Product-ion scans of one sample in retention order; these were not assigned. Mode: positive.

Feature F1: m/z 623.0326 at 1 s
TALL | 393.9702; 477.9896; 540.0089; 558.0171; 623.0332
MEDIUM | 289.9398; 331.9531; 333.9511; 351.9610; 353.9515; 373.9606; 395.9629; 413.9751; 415.9713; 455.9890; 457.9820; 475.9947; 478.9795; 541.0121
SHORT | 287.9463; 559.0109

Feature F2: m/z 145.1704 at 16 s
TALL | 101.0672; 102.0386; 102.0577; 110.0594; 112.0789; 112.1133; 118.0495; 124.0411; 126.0945; 128.1140; 132.0682; 132.0853

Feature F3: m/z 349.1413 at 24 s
TALL | 121.0656; 201.0214; 218.0472
MEDIUM | 122.0685; 132.1016; 202.0232
SHORT | 203.0204

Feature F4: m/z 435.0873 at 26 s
TALL | 121.0659; 138.0908; 201.0226; 218.0485
MEDIUM | 122.0684; 132.1056; 202.0264; 217.1405; 219.1334
SHORT | 201.1249

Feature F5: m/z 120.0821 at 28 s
TALL | 103.0564
MEDIUM | 102.0472; 104.0583; 118.0423; 120.0836

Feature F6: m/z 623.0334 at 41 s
TALL | 393.9702; 455.9870; 475.9952; 477.9881; 540.0076; 558.0126; 623.0323
MEDIUM | 287.9460; 289.9475; 329.9605; 331.9549; 351.9592; 373.9673; 413.9745; 415.9719; 457.9882; 478.9845; 541.0026
SHORT | 125.9905; 269.9377; 290.9215; 291.9372; 311.9475; 333.9484; 353.9478; 414.9688; 494.0074; 557.9399

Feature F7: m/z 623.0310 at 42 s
TALL | 455.9890; 475.9923; 477.9859; 540.0043; 558.0183; 623.0349
MEDIUM | 287.9452; 289.9432; 331.9535; 351.9607; 353.9500; 393.9693; 413.9758; 415.9732; 457.9851; 541.0023
SHORT | 204.9739; 269.9366; 290.9256; 309.9460; 329.9542; 332.9372; 333.9515; 395.9642; 416.9510; 478.9849; 559.0165; 602.0310

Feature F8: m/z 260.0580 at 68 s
TALL | 121.0655
MEDIUM | 95.0601; 103.0512; 122.0620; 126.0264; 154.0843; 175.0892; 180.1015; 199.1092; 201.0229
SHORT | 138.0916; 141.0855; 203.0816

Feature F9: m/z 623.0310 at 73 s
TALL | 393.9695; 475.9911; 477.9912; 540.0063; 558.0157; 623.0323
MEDIUM | 289.9434; 291.9400; 331.9525; 351.9572; 413.9757; 415.9713; 455.9848; 457.9825; 541.0078
SHORT | 329.9578; 373.9695; 395.9660; 602.0211

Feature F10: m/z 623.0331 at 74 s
TALL | 393.9696; 455.9854; 475.9942; 477.9878; 540.0068; 558.0154; 623.0323
MEDIUM | 274.9316; 289.9439; 291.9418; 331.9529; 351.9598; 353.9534; 413.9769; 415.9705; 457.9830; 478.9768; 541.0113; 559.0187
SHORT | 125.9933; 245.9399; 269.9373; 287.9475; 290.9229; 311.9506; 349.9684; 373.9627; 395.9647

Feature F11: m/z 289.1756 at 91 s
TALL | 144.1057; 162.0560; 190.0488
MEDIUM | 95.0521; 107.0495; 109.0710; 121.0663; 123.0435; 123.0580; 124.0803; 130.0903; 138.0681; 144.0325; 144.0878; 145.1014; 146.0601; 163.0585; 167.0956; 188.0670; 189.0704; 190.9551; 191.0522; 194.9828; 198.0760; 203.0814; 211.0596; 211.0944; 212.9866; 229.1172; 231.1131; 242.1337; 243.0842; 245.0357; 253.0902; 258.9876; 273.1187

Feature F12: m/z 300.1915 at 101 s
TALL | 130.0669; 157.1279; 158.1194; 169.0761
MEDIUM | 95.0606; 107.0650; 112.1105; 113.0467; 113.1043; 116.0766; 123.0887; 124.0928; 130.0145; 131.0701; 137.0662; 137.0851; 141.1001; 144.0763; 158.0647; 159.0892; 167.0844; 170.0645; 184.1065; 187.0839; 195.1505; 199.0821; 202.0796; 203.1141; 210.1223; 211.0874; 214.0800; 225.1024; 239.0851; 242.1356; 284.0988; 298.0712

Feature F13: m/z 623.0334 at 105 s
TALL | 393.9694; 475.9954; 477.9896; 540.0059; 558.0171; 623.0339
MEDIUM | 125.9932; 269.9381; 289.9430; 290.9276; 329.9561; 331.9511; 333.9510; 351.9604; 353.9555; 413.9745; 415.9707; 455.9866; 478.9868; 541.0112
SHORT | 373.9606; 391.9729; 395.9682; 457.9724

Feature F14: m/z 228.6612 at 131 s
TALL | 181.0997
MEDIUM | 114.0631; 121.0616; 125.0700; 132.1070; 153.0699; 153.1036; 182.1017; 184.0370; 215.1325; 226.1655; 227.1109
SHORT | 97.0257; 106.0770; 116.0793; 122.0647; 139.0448; 155.0752; 159.0883; 181.0216; 181.1591; 210.1271; 214.0756

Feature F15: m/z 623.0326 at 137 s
TALL | 393.9685; 455.9889; 475.9956; 477.9918; 540.0059; 558.0158; 623.0321
MEDIUM | 287.9471; 289.9447; 331.9535; 351.9565; 353.9568; 373.9637; 413.9770; 415.9702; 457.9804; 478.9865; 539.8867; 541.0076
SHORT | 269.9350; 311.9436; 352.9447

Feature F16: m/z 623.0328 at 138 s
TALL | 455.9867; 475.9922; 477.9909; 540.0064; 558.0168; 623.0306
MEDIUM | 289.9430; 331.9542; 351.9606; 353.9511; 393.9679; 413.9759; 415.9747; 416.9599; 457.9855; 478.9843; 541.0139
SHORT | 291.9406; 373.9647; 395.9679; 539.8724; 559.0229

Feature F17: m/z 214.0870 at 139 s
TALL | 141.0729; 167.0755; 168.0807; 169.0862
MEDIUM | 100.0824; 103.0582; 140.0663; 146.0623; 146.1107; 186.0940; 198.1283
SHORT | 99.0669; 100.0648; 121.0324; 168.0270; 170.1024; 173.0876; 180.0473; 187.0435; 187.1223; 202.0893

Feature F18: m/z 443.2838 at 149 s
TALL | 199.1797; 217.1180
MEDIUM | 100.1124; 126.0176; 136.0749; 141.0719; 147.0727; 150.0602; 153.1055; 159.1019; 171.0780; 171.1164; 181.1002; 183.0959; 183.1525; 184.1209; 187.0949; 195.0633; 198.0857; 199.1040; 207.1088; 209.0931; 213.1279; 215.1167; 215.1425; 216.0958; 217.0615; 218.0514; 227.1031; 229.1094; 229.1530; 235.1072; 243.1316; 247.1621; 266.0757; 279.1216

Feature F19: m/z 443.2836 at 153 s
TALL | 199.1817; 217.1175
MEDIUM | 136.0804; 153.1052; 159.0966; 171.1070; 173.1348; 188.1060; 199.1109; 200.1925; 215.1303; 218.1201; 229.1576; 230.1586; 279.1358; 282.1339
SHORT | 108.0778; 122.0647; 167.0774; 185.0942; 222.1374; 229.1195; 240.1552; 244.1147; 245.1224; 261.1305; 263.1223; 263.1412; 284.0916; 311.1702; 441.2213

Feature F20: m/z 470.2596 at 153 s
TALL | 171.0772; 229.1545
MEDIUM | 132.1045; 143.0826; 147.0693; 181.0986; 183.1389; 187.1127; 197.1317; 230.0971; 230.1560; 242.1020; 244.1268; 244.1629; 245.1162; 283.1299; 335.1754
SHORT | 141.1080; 155.0760; 156.0673; 166.0617; 171.0354; 175.1265; 189.1273; 223.0788; 243.1182; 301.0764

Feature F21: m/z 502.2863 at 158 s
TALL | 159.1126; 229.1548
MEDIUM | 157.0977; 183.1491; 185.0928; 187.1076; 230.1584; 274.1398; 316.1831

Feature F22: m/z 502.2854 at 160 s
TALL | 159.1135; 185.0920; 229.1540
MEDIUM | 157.0963; 187.1096; 230.1582; 316.1815
SHORT | 183.1447

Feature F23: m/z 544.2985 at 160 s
TALL | 215.1396
MEDIUM | 157.0980; 185.0926; 216.1410; 243.1358; 284.1653; 302.1683

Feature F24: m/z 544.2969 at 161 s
TALL | 215.1388; 302.1679
MEDIUM | 157.0975; 185.0925; 216.1420; 243.1327
SHORT | 284.1586; 303.1752

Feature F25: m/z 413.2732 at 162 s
TALL | 187.1077
MEDIUM | 157.0925; 169.1356; 188.1075; 197.1295; 199.1816; 229.1571

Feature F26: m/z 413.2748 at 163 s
TALL | 187.1063
MEDIUM | 169.1337; 188.1102; 199.1818; 229.1572
SHORT | 197.1305

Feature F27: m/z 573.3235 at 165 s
TALL | 229.1544
MEDIUM | 157.0984; 159.0768; 185.0910; 187.1087; 230.1575; 240.1340; 258.1454; 274.1385; 316.1881; 345.1773
SHORT | 241.1402; 256.1300; 327.1618

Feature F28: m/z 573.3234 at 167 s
TALL | 229.1543; 240.1343
MEDIUM | 157.0964; 159.0760; 159.1133; 185.0898; 187.1079; 230.1528; 256.1276; 258.1454; 274.1322; 316.1877; 327.1741; 345.1754

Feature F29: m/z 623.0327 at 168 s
TALL | 393.9697; 455.9850; 475.9927; 477.9864; 540.0052; 558.0176; 623.0323
MEDIUM | 269.9387; 289.9436; 331.9538; 351.9606; 353.9543; 413.9793; 415.9722; 478.9804; 541.0099; 559.0173
SHORT | 287.9504; 290.9276; 291.9379; 329.9579; 333.9467; 349.9642; 395.9666; 416.9659; 457.9852

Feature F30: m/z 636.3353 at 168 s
TALL | 244.1658; 409.2071
MEDIUM | 129.1058; 147.1120; 167.0845; 167.1176; 212.1071; 226.1573; 245.1705; 312.1518; 410.2155; 506.2571; 620.3056; 636.3314
SHORT | 169.1286; 244.0967; 294.1866; 359.1933; 440.2579; 523.2573; 621.3052; 634.3601

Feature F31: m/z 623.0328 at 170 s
TALL | 393.9714; 475.9911; 477.9900; 540.0079; 558.0172; 623.0347
MEDIUM | 125.9931; 287.9504; 289.9427; 331.9546; 333.9526; 351.9602; 395.9651; 413.9772; 415.9701; 455.9897; 457.9870; 478.9712; 541.0070
SHORT | 204.9769; 269.9395; 290.9271; 291.9359; 311.9487; 329.9607; 352.9445; 353.9560

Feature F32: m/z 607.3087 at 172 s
TALL | 188.1015; 198.0861; 216.0976; 279.1309
MEDIUM | 143.0826; 171.0751; 172.0786; 173.0935; 182.0811; 183.1142; 198.0514; 208.0640; 217.0951; 226.1159; 229.1582; 233.1219; 267.1480; 280.1369; 283.1774; 284.1876; 285.1883; 293.1631; 311.1693; 312.1650; 329.1589; 330.1858
SHORT | 170.0904; 181.0580; 199.0935; 215.1435; 269.1628; 338.1404; 349.2181; 367.2262; 478.2642

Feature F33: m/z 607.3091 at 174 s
TALL | 188.1017; 198.0867; 216.0998; 279.1315
MEDIUM | 126.0213; 129.0650; 143.0768; 153.0703; 171.0784; 171.1158; 172.0722; 182.0810; 195.1243; 199.0715; 211.1342; 252.1301; 280.1321; 283.1801; 301.1882; 311.1652; 329.1633; 347.1259
SHORT | 155.0766; 170.0835; 199.0962; 229.1571; 233.1226; 239.1549; 271.1517

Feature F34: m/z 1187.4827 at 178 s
TALL | 460.2498; 461.2541; 478.2617
MEDIUM | 316.1608; 335.2354; 462.2585; 479.2637; 480.2607
SHORT | 336.2354

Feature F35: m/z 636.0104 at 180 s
TALL | 129.1051; 226.1527; 244.1646; 409.2075; 410.2146
MEDIUM | 126.0544; 130.0897; 146.1200; 147.1115; 148.0080; 148.1125; 167.0800; 195.1158; 199.1841; 212.1021; 245.1698; 246.1675; 263.1400; 294.1834; 312.1467; 312.1783; 341.1680; 426.2338; 500.2470; 519.2569; 540.2402; 555.3090; 620.3078; 621.2795; 634.3547
SHORT | 229.1525; 318.1736; 351.1989; 410.1702; 506.2314; 506.2638

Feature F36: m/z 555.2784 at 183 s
TALL | 147.0735; 148.0058; 173.1293; 215.1411; 229.1539; 244.1304; 279.1329; 280.1292; 281.1503; 316.1935; 552.3110; 553.3135
MEDIUM | 132.0952; 136.0766; 155.0814; 157.0975; 171.1111; 183.1545; 185.0737; 185.0994; 199.0713; 214.1313; 221.1216; 227.1073; 230.1569; 233.1264; 243.1264; 244.1700; 249.1405; 252.1820; 255.1539; 295.1180; 298.1710; 303.1252; 500.2473; 518.2601

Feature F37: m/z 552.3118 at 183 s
TALL | 148.0042; 255.1439; 279.1290; 281.1454; 352.1975; 552.3164
MEDIUM | 126.0183; 132.0475; 132.1091; 136.0793; 152.0783; 175.1145; 197.1308; 208.0697; 209.0884; 211.1427; 212.1400; 215.1414; 223.1348; 225.1350; 229.0986; 229.1481; 231.1121; 239.1381; 252.1136; 265.1259; 280.1133; 295.1213; 327.1505; 335.2458; 352.1537; 355.3926; 369.2168; 446.1700; 482.2424; 534.2615

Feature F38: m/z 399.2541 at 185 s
TALL | 127.0874; 143.1168; 144.1043; 155.0836; 185.1625; 229.1536; 286.1805
MEDIUM | 116.0729; 121.0787; 139.0906; 147.1196; 156.0725; 158.1217; 167.0780; 171.1123; 183.1523; 186.1731; 187.0635; 189.1025; 189.1218; 196.0604; 198.0798; 199.0694; 200.1458; 207.0871; 208.0899; 209.1295; 210.1185; 213.1167; 230.1499; 237.1234; 243.1570; 255.1725; 270.1792; 286.1388; 287.1766

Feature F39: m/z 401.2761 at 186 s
TALL | 143.1199; 144.1021; 151.0386; 185.1666; 189.1256; 208.0948; 213.1584; 229.1590
MEDIUM | 127.0883; 129.0988; 130.0900; 132.0864; 132.1026; 144.0823; 147.0783; 148.0628; 148.0773; 155.0774; 157.1013; 159.0645; 159.0900; 171.1114; 183.1145; 186.1720; 187.0758; 188.1226; 190.1268; 200.0698; 207.1180; 230.1574; 231.1679; 243.1566; 270.1842; 286.1769; 288.1902; 399.1970

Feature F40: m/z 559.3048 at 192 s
TALL | 110.0750; 127.0880; 169.0963; 173.0941; 186.1250; 197.0928; 214.1217; 215.1392; 229.1546; 235.1161; 237.1394; 270.1086; 310.1494; 383.1859; 496.2759; 522.3002
MEDIUM | 155.0827; 159.0994; 184.1068; 185.0997; 199.1767; 212.1040; 229.1083; 243.1201; 271.1162; 286.1361; 292.1439; 301.1656; 316.1747; 350.1991; 351.1678; 355.2002; 409.2122; 452.7330; 453.2573; 468.2541

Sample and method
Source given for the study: animalia
Mass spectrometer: maXis
Preparation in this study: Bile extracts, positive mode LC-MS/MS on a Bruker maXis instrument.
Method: positive mode LC-MS/MS, maXis
Material: bile
Dataset: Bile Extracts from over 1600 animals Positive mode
